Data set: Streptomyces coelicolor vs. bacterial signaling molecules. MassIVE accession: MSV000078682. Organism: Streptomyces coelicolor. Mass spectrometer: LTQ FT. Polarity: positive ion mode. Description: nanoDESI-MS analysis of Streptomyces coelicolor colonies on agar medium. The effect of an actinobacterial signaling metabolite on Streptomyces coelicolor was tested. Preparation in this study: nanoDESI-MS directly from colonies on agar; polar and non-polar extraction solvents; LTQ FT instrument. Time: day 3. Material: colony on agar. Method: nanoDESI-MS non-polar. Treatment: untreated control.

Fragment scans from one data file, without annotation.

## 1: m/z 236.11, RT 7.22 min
217.04:6 208.19:3 207.03:21 191.99:4 189.91:7 166.91:3 165.95:36 161.97:20 148.83:10 137.88:4 131.96:6 118.96:5 117.96:100 109.94:17

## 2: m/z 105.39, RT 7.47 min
95.82:3 91.55:2 87.92:21 86.88:81 60.95:14 59.94:100

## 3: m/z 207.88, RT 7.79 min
192.08:12 191.03:22 189.89:100 189.05:16 181.01:9 179.00:10 166.03:13 164.18:6 163.11:8 149.05:7 146.85:6 139.94:25 137.11:7 136.29:8

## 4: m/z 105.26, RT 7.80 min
87.82:23 86.84:96 85.89:43 60.97:4 59.87:100 57.91:5

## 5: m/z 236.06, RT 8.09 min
218.00:6 217.03:18 208.03:8 207.02:60 192.01:7 189.95:19 167.01:9 165.97:100 162.01:52 148.88:14 137.96:12 118.00:66 109.92:45 69.93:7

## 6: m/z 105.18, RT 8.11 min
86.84:84 85.87:42 59.87:100 57.98:4

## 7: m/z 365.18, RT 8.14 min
349.28:14 347.26:41 346.24:33 338.46:12 325.02:19 321.29:13 319.35:11 290.99:13 274.96:11 253.13:18 248.16:13 217.40:14 214.14:100 197.17:20

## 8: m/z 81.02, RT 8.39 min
78.86:60 69.89:100 60.90:34

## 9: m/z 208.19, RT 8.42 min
192.01:10 190.91:22 189.87:92 188.94:38 181.03:100 180.04:10 179.10:16 165.07:8 162.98:9 162.03:24 152.94:36 124.93:92 83.88:42 69.99:15

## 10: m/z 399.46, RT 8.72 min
382.99:6 382.01:39 381.21:22 380.18:31 301.11:4 299.20:4 298.16:46 285.03:4 283.07:5 251.17:7 250.11:100 219.02:9 203.06:8 140.07:6

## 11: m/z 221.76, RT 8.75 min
212.17:4 205.13:14 204.06:36 202.97:100 178.06:7 177.12:36 176.14:10 175.03:25 163.00:28 161.97:5 129.06:5 117.99:22 117.07:9 103.90:68

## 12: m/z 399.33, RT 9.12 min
383.14:5 382.02:23 381.18:18 380.16:30 297.99:47 284.10:2 283.15:4 270.03:3 264.03:3 250.05:100 218.94:7 203.00:5 140.07:4 135.99:3

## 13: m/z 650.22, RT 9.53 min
632.31:30 631.34:100 603.36:44 590.32:16 589.33:46 574.28:22 567.33:14 550.31:16 508.20:16 507.23:67 489.18:20 477.25:20 449.20:14 325.08:21

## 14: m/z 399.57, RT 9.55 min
383.26:19 382.00:92 381.19:64 380.22:100 370.50:7 356.55:7 298.13:9 270.04:10 256.25:7 250.07:11 242.22:7 214.02:8 202.19:6 174.08:8

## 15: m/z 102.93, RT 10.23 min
90.91:7 90.36:40 85.93:6 84.93:20 83.89:60 81.54:9 74.97:9 73.92:100 71.96:8 70.92:6 69.95:32 59.91:4 56.99:5 55.95:12

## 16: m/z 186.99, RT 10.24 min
169.92:7 168.97:64 167.88:100 158.94:3 157.95:13 155.16:4 154.01:7 145.99:5 141.99:4 137.02:4 130.05:8 115.89:4 112.84:5 69.85:3

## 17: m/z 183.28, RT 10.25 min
165.94:18 164.90:100 163.96:3 136.93:4 135.91:19

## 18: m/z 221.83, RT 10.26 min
209.92:6 205.14:6 204.15:18 202.97:51 200.56:7 179.09:5 177.15:18 176.11:6 175.04:30 164.99:5 163.03:10 134.00:5 117.97:10 103.90:100

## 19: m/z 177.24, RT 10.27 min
162.01:100 161.07:8 158.01:45 148.06:8 130.97:23 120.96:5 118.95:2 118.02:16 95.00:9

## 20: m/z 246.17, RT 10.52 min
229.13:47 228.12:59 227.07:27 218.23:16 217.03:62 200.94:11 185.01:16 182.16:16 180.99:100 156.01:28 140.02:16 129.00:15 119.88:49 117.99:45

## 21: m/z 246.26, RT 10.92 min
229.13:42 228.04:68 227.09:44 219.29:13 218.16:15 217.01:84 201.08:11 200.03:13 182.07:12 180.98:100 155.90:48 129.04:27 119.99:48 117.96:34

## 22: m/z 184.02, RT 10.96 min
167.04:8 165.96:100 164.96:80 155.08:7 137.95:15 137.00:10 124.86:40 111.95:6

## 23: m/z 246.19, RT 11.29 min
230.03:11 229.12:36 228.10:69 227.05:40 219.07:16 218.18:12 217.14:100 200.00:11 186.07:11 185.08:11 181.01:100 155.99:37 128.94:18 120.03:36

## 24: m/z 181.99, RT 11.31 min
164.93:100 164.02:11 162.98:8 152.96:3 152.02:2 138.94:2 138.20:2 135.95:23 124.92:3 120.95:2 118.98:20 112.01:2 94.87:2

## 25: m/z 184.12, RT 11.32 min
175.67:7 167.98:24 166.99:25 165.95:100 164.97:62 156.96:7 155.04:5 137.98:17 137.03:6 124.92:20 111.95:5 104.99:22 104.07:6 99.00:5

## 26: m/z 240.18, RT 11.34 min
223.10:96 222.11:100 221.11:5 212.14:2 198.18:13 197.19:21 195.10:3 194.00:4 166.88:10 130.04:4 129.13:23 84.00:6 82.97:6

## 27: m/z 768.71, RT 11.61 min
752.39:29 751.39:97 750.45:56 733.40:18 668.38:33 667.47:16 652.35:17 651.33:52 650.28:100 649.38:19 569.32:28 568.32:92 567.42:15 554.21:15

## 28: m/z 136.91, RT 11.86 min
133.50:9 132.82:5 125.12:34 119.00:100 95.87:10

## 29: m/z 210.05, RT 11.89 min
193.01:10 191.99:100 190.95:8 182.10:11 181.07:66 166.00:22 165.03:6 164.11:13 146.00:6 137.99:5 136.00:6 125.01:6 124.06:4 109.93:41

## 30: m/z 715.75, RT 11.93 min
598.38:20 597.32:84 596.32:7 519.30:6 516.34:11 515.40:60 402.23:11 401.16:73 398.21:23 397.23:98 320.24:17 319.24:100 284.23:3 283.02:5
